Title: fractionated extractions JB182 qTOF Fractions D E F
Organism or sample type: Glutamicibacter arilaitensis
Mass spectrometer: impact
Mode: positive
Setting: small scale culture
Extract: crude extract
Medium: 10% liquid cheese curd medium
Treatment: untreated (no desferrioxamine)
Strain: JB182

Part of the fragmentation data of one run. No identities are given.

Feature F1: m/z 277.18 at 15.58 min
#m/z|Relative
108.80|12.5
162.73|17.3
190.65|10.9
216.92|24.1
220.80|19.8
234.65|36.1
249.01|100.0
258.67|6.0
259.47|6.4
261.96|14.9
263.55|12.7

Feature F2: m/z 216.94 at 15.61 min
#m/z|Relative
89.06|13.4
109.56|7.0
110.70|48.9
113.97|7.0
124.94|19.7
129.08|18.3
142.73|13.2
145.41|11.2
146.34|28.8
147.12|2.0
156.61|11.4
159.05|8.4
173.20|10.1
174.39|16.2
180.77|31.4
182.77|6.8
187.73|11.7
197.54|9.9
198.80|100.0
199.94|15.8
201.69|26.8
202.46|2.4

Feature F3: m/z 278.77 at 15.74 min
#m/z|Relative
148.93|74.4
163.07|6.2
204.67|100.0
224.68|6.2
232.75|30.5
234.06|12.6
235.97|15.1
237.65|32.3
242.99|9.3
250.48|2.4
255.57|39.6
261.82|8.7
263.37|5.9
264.70|13.2
275.34|4.2
278.40|38.3

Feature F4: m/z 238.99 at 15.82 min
#m/z|Relative
100.77|3.8
128.63|2.9
162.87|100.0
175.02|1.9
191.74|3.9
192.80|2.1
194.90|3.2
203.04|16.8
209.75|12.5
210.64|6.6
215.33|2.8
219.84|4.2
220.93|8.5
221.71|4.8
224.37|20.6

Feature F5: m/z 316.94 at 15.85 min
#m/z|Relative
169.67|11.9
185.01|7.7
213.76|5.9
244.58|23.0
270.04|9.2
270.70|6.8
279.87|21.7
288.54|24.7
292.37|19.3
297.87|9.0
298.88|9.9
301.41|32.6
302.46|100.0
316.65|62.2

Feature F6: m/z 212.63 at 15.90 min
#m/z|Relative
80.57|7.2
92.88|11.3
149.96|20.3
152.41|9.4
169.47|7.6
176.13|9.9
176.84|11.5
180.91|3.1
183.83|16.6
194.76|100.0

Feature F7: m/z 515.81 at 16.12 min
#m/z|Relative
229.86|9.1
252.02|31.8
276.73|14.2
278.44|15.8
433.76|26.5
453.24|14.1
480.12|100.0
482.73|31.8
496.93|39.4

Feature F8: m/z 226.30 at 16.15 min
#m/z|Relative
84.93|69.1
167.94|28.2
195.47|28.7
197.12|100.0
206.79|22.6
208.78|37.4

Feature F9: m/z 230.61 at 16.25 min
#m/z|Relative
116.90|26.5
128.75|26.5
130.38|16.4
134.94|17.2
146.69|3.5
158.00|9.0
160.94|11.0
173.94|5.6
190.91|20.2
206.50|51.0
212.33|50.9
213.03|8.4
213.80|19.0
216.95|100.0
220.61|11.5
223.66|4.8

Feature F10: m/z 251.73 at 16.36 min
#m/z|Relative
94.88|13.1
204.88|20.9
205.76|11.9
224.05|17.3
226.17|18.9
227.32|4.2
232.82|29.9
234.32|22.4
236.12|67.2
237.70|100.0

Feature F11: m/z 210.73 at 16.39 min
#m/z|Relative
86.29|3.3
88.91|3.8
92.65|3.4
108.81|5.9
148.97|100.0
150.74|4.4
163.97|6.3
172.86|1.9
173.97|6.9
174.78|8.8
177.71|4.3
178.68|2.1
182.86|1.2
183.86|2.2
191.65|1.9
192.77|19.3
194.26|5.3
195.43|10.3
196.76|6.9
201.69|1.5
206.80|2.0

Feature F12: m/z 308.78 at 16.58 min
#m/z|Relative
114.09|14.8
116.56|41.8
250.18|26.1
252.06|10.9
261.91|43.8
263.12|13.4
280.72|100.0
285.68|16.9
290.16|56.9
291.09|93.4
293.51|49.2
294.45|70.3
307.25|32.3
